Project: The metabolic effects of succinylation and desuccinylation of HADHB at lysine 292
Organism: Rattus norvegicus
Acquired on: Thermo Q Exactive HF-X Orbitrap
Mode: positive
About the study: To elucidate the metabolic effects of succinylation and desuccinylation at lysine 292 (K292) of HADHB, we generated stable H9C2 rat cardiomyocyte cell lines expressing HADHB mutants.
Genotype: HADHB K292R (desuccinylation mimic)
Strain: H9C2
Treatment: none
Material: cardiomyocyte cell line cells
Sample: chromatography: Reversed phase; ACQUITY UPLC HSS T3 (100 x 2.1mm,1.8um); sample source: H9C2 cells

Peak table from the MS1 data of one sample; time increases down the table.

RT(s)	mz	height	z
115	198.0974	8.6e5	-
115	684.1981	8.2e5	-
115	428.7236	7.4e5	-
116	257.1605	4.0e6	2
116	253.1441	3.4e6	2
116	262.1728	1.6e6	3
116	279.1329	8.1e5	-
116	80.9484	7.5e5	-
117	267.1088	8.2e6	-
117	208.6475	2.9e6	-
117	310.1754	2.1e6	3
117	257.4089	1.9e6	-
117	401.2130	1.7e6	3
117	186.1317	1.2e6	-
117	174.1129	1.1e6	-
117	152.0706	1.0e6	-
117	84.0580	1.0e6	-
117	221.0924	8.4e5	-
117	99.0558	8.3e5	-
117	255.2323	7.6e5	-
117	162.0760	7.4e5	-
117	195.1145	2.3e6	-
117	235.8100	1.3e6	-
117	188.0989	8.7e5	-
117	97.0401	7.4e5	-
118	396.0906	6.0e6	1
118	291.6846	1.2e6	-
118	629.9410	9.1e5	-
118	115.0504	8.6e5	-
118	91.5053	7.4e5	-
119	201.1599	4.1e6	-
119	261.1440	1.9e6	-
119	174.1487	1.7e6	-
119	478.7844	1.4e6	2
119	208.7891	1.4e6	-
119	535.2863	1.1e6	-
119	223.1074	1.1e6	-
119	213.9827	1.0e6	-
120	534.6160	2.1e6	-
120	242.1862	7.7e5	-
120	138.1280	7.4e5	-
121	196.0969	7.2e6	-
121	434.2208	3.6e6	2
121	434.4733	3.2e6	-
121	428.7461	1.8e6	2
121	412.4641	1.3e6	-
121	121.0285	1.2e6	-
121	124.0757	1.0e6	-
121	357.0974	1.0e6	-
121	221.4793	8.6e5	-
121	267.1459	8.1e5	-
121	173.1285	7.7e5	-
122	86.0605	3.6e6	-
122	234.0798	1.7e6	-
122	512.2656	1.6e6	-
122	412.7147	1.4e6	-
122	294.6650	1.2e6	-
122	341.8446	1.1e6	-
122	233.1580	1.1e6	-
122	256.0134	1.1e6	-
122	275.1813	1.0e6	-
122	139.4972	7.8e5	-
123	194.1177	6.1e6	-
123	184.0970	5.1e6	-
123	230.6424	3.1e6	-
123	354.0779	2.4e6	-
123	307.5160	2.1e6	3
123	264.0815	1.3e6	-
123	460.1937	1.0e6	-
123	225.1318	7.4e5	-
123	202.1067	1.0e7	1
123	178.5489	2.2e6	-
123	212.1498	2.1e6	-
123	194.0378	2.0e6	-
123	233.0779	1.7e6	-
123	258.0735	1.5e6	-
123	433.9003	1.4e6	-
123	224.6314	1.4e6	-
123	123.0404	1.2e6	-
123	372.0138	7.9e5	-
124	392.2096	4.8e6	2
124	305.1820	4.2e6	3
124	461.2105	3.3e6	-
124	223.6337	2.7e6	-
124	247.1288	1.9e6	-
124	158.0353	1.6e6	-
124	496.0156	1.4e6	2
124	315.0638	1.2e6	-
124	310.1132	9.5e5	-
124	219.1744	8.5e5	-
124	150.1277	8.0e5	-
125	508.2826	1.9e6	-
125	215.1753	1.8e6	-
125	339.0556	1.8e6	-
125	170.5623	1.7e6	-
125	496.2653	1.4e6	-
125	271.1370	1.3e6	3
126	443.5716	1.2e6	-
126	187.0949	9.7e5	-
126	206.1325	2.0e6	-
